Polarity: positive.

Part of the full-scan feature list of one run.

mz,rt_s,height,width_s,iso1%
114.518,834,3.0e0,3,-
605.619,834,3.0e0,4,-
570.455,835,9.6e0,4,-
447.240,835,5.1e0,4,-
213.891,835,3.2e0,4,-
534.502,835,3.0e0,4,-
138.981,835,1.4e1,3,-
178.993,836,1.0e1,4,-
111.565,836,7.1e0,3,-
126.963,836,5.1e0,3,-
241.887,836,2.0e1,4,-
101.511,838,1.5e1,8,-
526.444,838,9.9e0,5,-
101.963,838,6.1e0,3,-
818.630,838,3.0e0,3,-
110.881,838,2.0e0,4,-
109.987,838,2.0e0,3,-
246.881,838,6.1e0,4,-
453.440,838,5.1e0,3,-
111.876,838,4.1e0,7,-
504.471,838,3.0e0,4,-
112.189,838,3.0e0,4,-
223.997,839,2.2e1,5,-
487.394,839,6.1e0,4,-
350.333,839,6.1e0,3,-
491.198,839,3.0e0,2,-
377.326,839,6.1e0,7,-
100.965,839,6.0e0,6,-
158.971,840,2.1e1,3,-
138.976,840,8.4e0,4,-
183.971,840,5.1e0,3,-
102.007,840,3.0e0,4,-
114.017,841,1.0e1,6,-
747.578,841,5.1e0,5,-
260.895,841,4.1e0,3,-
438.428,841,4.1e0,4,-
131.532,841,3.0e0,7,-
621.592,841,3.0e0,3,-
537.526,841,6.1e0,2,-
204.997,841,3.0e0,3,-
145.957,842,2.6e1,7,-
117.963,842,1.1e1,6,-
113.017,843,3.5e1,77,-
182.963,843,3.5e1,5,-
241.889,843,1.8e1,5,-
751.514,843,1.0e1,4,-
161.977,843,8.1e0,4,-
141.963,843,2.6e1,7,-
207.020,843,3.0e0,7,-
100.014,844,2.0e1,14,-
113.966,844,1.3e1,4,-
142.994,845,2.0e1,3,-
284.912,845,2.0e1,5,-
110.021,845,2.0e1,24,-
165.990,845,1.4e1,4,-
101.009,845,9.9e0,3,-
137.972,845,8.5e0,4,-
101.075,845,2.2e1,2,-
156.988,845,1.0e1,5,-
702.559,845,1.0e1,5,-
101.506,845,9.5e0,6,-
149.951,845,4.1e0,5,-
186.978,846,3.2e1,7,-
241.885,846,1.7e1,3,-
102.130,846,1.2e1,5,-
113.962,846,1.2e1,8,-
102.510,846,5.1e0,6,-
634.632,846,5.1e0,4,-
156.996,846,1.4e1,4,-
337.153,846,1.0e1,3,-
101.013,847,9.1e0,4,-
141.986,847,3.3e1,3,-
279.240,848,3.5e1,7,-
438.398,848,5.1e0,4,-
570.477,848,2.1e1,7,-
466.269,849,3.1e1,6,-
145.960,849,2.0e1,12,-
618.627,849,7.1e0,4,-
117.960,849,1.0e1,6,-
147.950,849,9.1e0,5,-
101.511,850,1.2e1,5,-
290.616,850,8.1e0,6,-
149.023,851,7.1e0,5,-
433.248,851,3.0e0,4,-
113.020,851,3.3e1,7,-
115.966,851,2.5e1,17,-
466.277,852,3.3e1,5,-
100.961,852,7.1e0,4,-
640.157,852,8.1e0,6,-
552.531,852,5.1e0,3,-
112.120,853,6.7e0,3,-
223.989,853,1.9e1,6,-
114.020,854,1.0e1,5,-
101.014,854,8.1e0,8,-
619.444,854,5.1e0,4,-
146.981,854,5.1e0,8,-
241.894,854,2.0e1,4,-
138.983,855,1.4e1,3,-
117.963,855,1.3e1,12,-
496.483,855,4.6e0,7,-
112.519,856,3.6e1,26,-
142.991,856,2.3e1,6,-
271.095,856,1.6e1,4,-
570.463,856,1.4e1,4,-
482.419,856,1.2e1,3,-
452.420,856,9.1e0,6,-
539.197,857,3.6e1,4,-
100.016,857,1.7e1,6,-
506.261,858,8.1e0,6,-
130.964,858,5.9e0,3,-
140.998,859,3.8e1,14,-
186.984,859,3.1e1,4,-
158.966,859,1.6e1,4,-
223.996,859,3.1e1,14,-
270.097,859,2.4e1,2,-
467.275,859,1.6e1,4,-
408.370,860,6.1e0,4,-
156.983,861,8.1e0,4,-
100.964,861,4.1e0,5,-
270.607,861,1.3e1,14,-
263.894,861,4.1e0,4,-
644.633,861,4.1e0,4,-
507.267,862,1.8e1,6,-
241.890,862,1.8e1,5,-
244.898,862,1.2e1,6,-
492.465,862,6.1e0,4,-
421.355,862,6.1e0,4,-
689.132,862,5.1e0,5,-
504.449,863,7.1e0,5,-
100.013,863,2.5e1,8,-
114.016,863,1.4e1,13,-
137.964,863,5.1e0,5,-
527.424,863,4.1e0,5,-
141.988,864,3.7e1,5,-
101.511,864,1.3e1,4,-
101.011,864,1.0e1,10,-
539.213,865,3.2e1,5,-
101.072,865,2.0e1,17,-
141.954,865,1.6e1,5,-
144.989,865,1.4e1,8,-
187.984,865,4.1e0,3,-
145.961,865,2.4e1,6,-
110.019,865,1.6e1,5,-
550.529,865,4.1e0,5,-
448.264,866,3.4e1,15,-
480.460,866,9.1e0,4,-
182.201,866,6.1e0,6,-
541.209,867,3.1e1,5,-
565.548,867,5.1e0,5,-
580.597,867,8.1e0,5,-
574.541,867,3.0e0,5,-
716.222,868,4.1e0,5,-
101.072,868,2.5e1,17,-
338.353,868,1.0e1,5,-
302.980,869,1.7e1,4,-
578.200,869,7.8e0,4,-
115.966,869,2.2e1,5,-
100.959,869,7.6e0,11,-
182.967,870,3.1e1,4,20
467.278,870,2.3e1,7,-
141.960,870,1.8e1,4,-
100.964,870,6.1e0,5,-
368.203,870,4.1e0,6,-
113.017,870,3.5e1,5,-
149.028,870,6.1e0,5,-
114.020,871,9.1e0,8,-
715.234,871,6.1e0,4,-
113.019,871,2.7e1,15,-
594.607,871,9.1e0,8,-
186.986,872,3.1e1,8,-
290.609,872,1.2e1,3,-
634.629,872,1.0e1,4,-
291.614,872,8.1e0,3,-
578.578,872,7.1e0,7,-
507.275,873,2.2e1,5,-
449.261,873,1.5e1,4,-
138.983,873,1.3e1,8,-
506.259,873,1.1e1,4,-
178.998,873,6.1e0,3,-
508.482,873,1.1e1,5,-
102.099,873,4.2e0,5,-
532.502,874,5.1e0,3,-
256.267,874,3.4e1,5,-
270.102,874,3.1e1,12,-
182.196,874,1.0e1,8,-
606.595,875,1.1e1,4,-
422.394,875,7.1e0,3,-
467.286,875,2.3e1,12,-
112.082,875,4.1e0,4,-
618.611,876,7.1e0,4,-
137.965,876,7.1e0,5,-
470.479,876,6.1e0,7,-
112.967,876,5.1e0,6,-
466.274,876,2.9e1,6,-
142.994,876,1.5e1,4,-
113.966,876,1.0e1,6,-
287.912,876,4.1e0,5,-
541.203,877,3.0e1,4,-
101.076,877,1.8e1,8,-
290.616,877,9.0e0,5,-
534.514,878,1.1e1,4,-
110.963,878,5.1e0,5,-
125.982,878,4.1e0,8,-
165.998,879,1.6e1,9,-
636.299,879,9.1e0,3,-
520.488,879,8.5e0,5,-
562.535,879,8.1e0,4,-
285.914,879,6.9e0,3,-
112.519,879,3.2e1,11,-
687.134,879,6.1e0,6,-
600.578,880,6.1e0,4,-
112.970,880,4.6e0,6,-
100.011,880,1.6e1,8,-
271.101,880,1.4e1,2,-
496.494,880,1.4e1,6,-
154.977,880,9.1e0,6,-
101.971,880,4.1e0,2,-
223.993,881,2.5e1,5,-
659.277,881,1.2e1,6,-
101.013,881,1.1e1,9,-
626.572,881,4.9e0,4,-
604.590,881,1.1e1,4,-
566.568,881,9.1e0,4,-
642.539,881,5.1e0,4,-
568.453,881,3.0e0,5,-
284.921,882,2.7e1,4,-
186.989,882,2.9e1,3,-
637.638,882,6.1e0,5,-
539.200,883,3.2e1,5,-
256.918,883,1.2e1,3,-
110.017,883,1.1e1,4,-
114.017,883,1.0e1,10,-
535.519,883,5.1e0,3,-
144.989,883,1.6e1,3,-
165.993,883,1.5e1,3,-
484.487,883,6.1e0,3,-
142.990,884,1.9e1,6,-
590.572,884,8.9e0,7,-
700.637,884,6.1e0,5,-
311.263,884,2.7e1,7,-
241.892,884,2.1e1,7,-
580.580,884,9.5e0,5,-
102.507,884,5.1e0,3,-
468.282,885,6.1e0,6,-
140.997,885,3.6e1,7,-
690.689,885,5.1e0,5,-
632.622,886,1.1e1,3,-
715.192,886,7.1e0,7,-
505.253,886,2.9e1,10,-
117.963,886,1.0e1,12,-
576.551,886,9.1e0,3,-
291.617,887,1.1e1,6,-
609.638,887,9.1e0,5,-
654.353,887,4.8e0,7,-
555.575,887,4.1e0,4,-
492.465,888,1.0e1,3,-
483.273,888,1.4e1,7,-
560.522,888,1.4e1,4,-
244.889,888,1.3e1,4,-
520.494,888,1.0e1,3,-
354.926,888,6.1e0,5,-
448.258,889,2.4e1,8,-
602.561,889,1.1e1,6,-
500.528,889,4.1e0,3,-
567.594,889,1.1e1,6,-
518.474,889,9.1e0,10,-
590.582,889,9.1e0,4,-
516.466,889,8.1e0,5,-
170.101,889,6.6e0,4,-
169.984,889,3.0e0,4,-
137.968,890,1.0e1,7,-
637.323,890,2.0e1,5,-
113.965,890,1.4e1,7,-
595.597,890,8.1e0,6,-
102.510,890,5.1e0,3,-
248.881,890,5.1e0,3,-
182.967,891,3.5e1,6,-
245.884,891,3.1e1,9,-
291.620,891,8.1e0,5,-
302.895,891,7.1e0,5,-
504.450,891,7.1e0,3,-
494.839,891,6.1e0,3,-
684.155,891,4.1e0,4,-
158.966,892,1.7e1,3,-
286.920,892,1.5e1,3,-
536.523,892,1.5e1,3,-
546.519,892,1.1e1,8,-
580.194,892,9.1e0,4,-
623.644,892,5.1e0,4,-
527.521,892,5.1e0,4,-
541.208,892,2.7e1,4,-
101.074,893,2.9e1,7,-
580.600,893,1.9e1,6,-
311.262,893,2.3e1,4,-
576.560,893,1.4e1,5,-
124.973,893,8.1e0,4,-
632.617,894,1.2e1,6,-
146.983,894,1.2e1,5,-
506.472,894,1.2e1,4,-
302.987,894,1.2e1,7,-
548.528,894,1.2e1,3,-
521.476,894,8.1e0,3,-
178.993,894,7.1e0,3,-
467.278,895,1.6e1,4,-
648.646,895,1.1e1,10,-
153.129,895,5.1e0,5,-
466.270,895,2.4e1,7,-
494.824,895,1.0e1,4,-
215.892,895,9.1e0,3,-
483.269,895,9.1e0,5,-
538.532,896,1.7e1,6,-
523.507,896,7.1e0,6,-
536.516,896,1.2e1,4,-
602.569,896,8.1e0,6,-
111.880,896,6.0e0,2,-
507.277,897,3.4e1,10,-
522.512,897,1.9e1,6,-
608.620,897,1.5e1,4,-
578.568,897,1.4e1,10,-
244.895,898,2.0e1,7,-
598.497,898,8.1e0,4,-
270.102,898,1.6e1,5,-
114.018,898,1.4e1,5,-
185.993,898,9.0e0,4,-
569.606,898,6.1e0,5,-
145.957,899,3.5e1,6,-
207.023,899,7.1e0,7,-
564.544,899,2.0e1,3,-
485.297,899,9.1e0,5,-
506.474,900,1.3e1,3,-
337.184,900,1.3e1,5,-
137.967,900,1.0e1,6,-
668.643,900,1.0e1,5,-
570.499,900,1.0e1,7,-
674.647,900,1.0e1,5,-
111.280,900,9.1e0,4,-
539.195,901,2.6e1,9,-
225.000,901,7.1e0,4,-
156.994,901,2.2e1,4,-
311.257,901,1.6e1,3,-
113.964,901,1.2e1,6,-
621.630,901,1.1e1,7,-
354.328,901,5.1e0,4,-
524.533,902,1.7e1,4,-
590.573,902,1.5e1,2,-
541.194,902,2.4e1,5,-
639.153,902,1.3e1,6,-
504.468,902,1.0e1,5,-
689.666,902,8.1e0,9,-
100.965,903,1.7e1,5,-
624.639,903,1.5e1,4,-
546.497,903,1.5e1,4,-
302.981,903,1.2e1,11,-
101.013,903,2.5e1,9,-
480.467,903,1.7e1,6,-
101.968,903,1.4e1,8,-
466.265,903,1.3e1,4,-
568.581,903,1.2e1,5,-
314.283,903,1.2e1,9,-
678.673,903,1.1e1,4,-
589.577,903,6.1e0,4,-
146.988,904,2.3e1,6,-
496.494,904,2.0e1,5,-
117.961,904,1.8e1,4,-
628.576,904,1.3e1,5,-
670.635,904,9.1e0,4,-
453.788,904,2.6e1,4,-
241.888,904,2.0e1,4,-
652.699,904,1.5e1,3,-
636.675,904,1.3e1,3,-
506.466,904,9.1e0,3,-
577.557,904,9.1e0,8,-
470.495,904,8.0e0,3,-
554.559,905,1.6e1,4,-
167.990,905,1.3e1,8,-
567.562,905,5.1e0,2,-
110.021,905,2.3e1,31,-
102.129,905,1.4e1,20,-
112.968,905,1.1e1,6,-
101.510,906,3.7e1,15,-
590.586,906,1.5e1,5,-
646.626,906,1.2e1,4,-
552.554,906,2.6e1,4,-
156.992,906,2.0e1,5,-
622.631,906,1.9e1,4,-
302.905,906,1.4e1,5,-
313.914,906,1.3e1,6,-
598.623,906,1.2e1,2,-
616.575,906,8.1e0,3,-
100.960,907,2.2e1,4,-
109.523,907,7.1e0,7,-
548.517,907,1.8e1,3,-
540.570,907,1.5e1,6,-
137.967,907,1.4e1,6,-
927.247,907,1.1e1,9,-
142.995,908,3.3e1,7,-
256.920,908,2.8e1,15,-
660.643,908,1.5e1,8,-
512.545,908,1.3e1,6,-
128.951,908,9.1e0,6,-
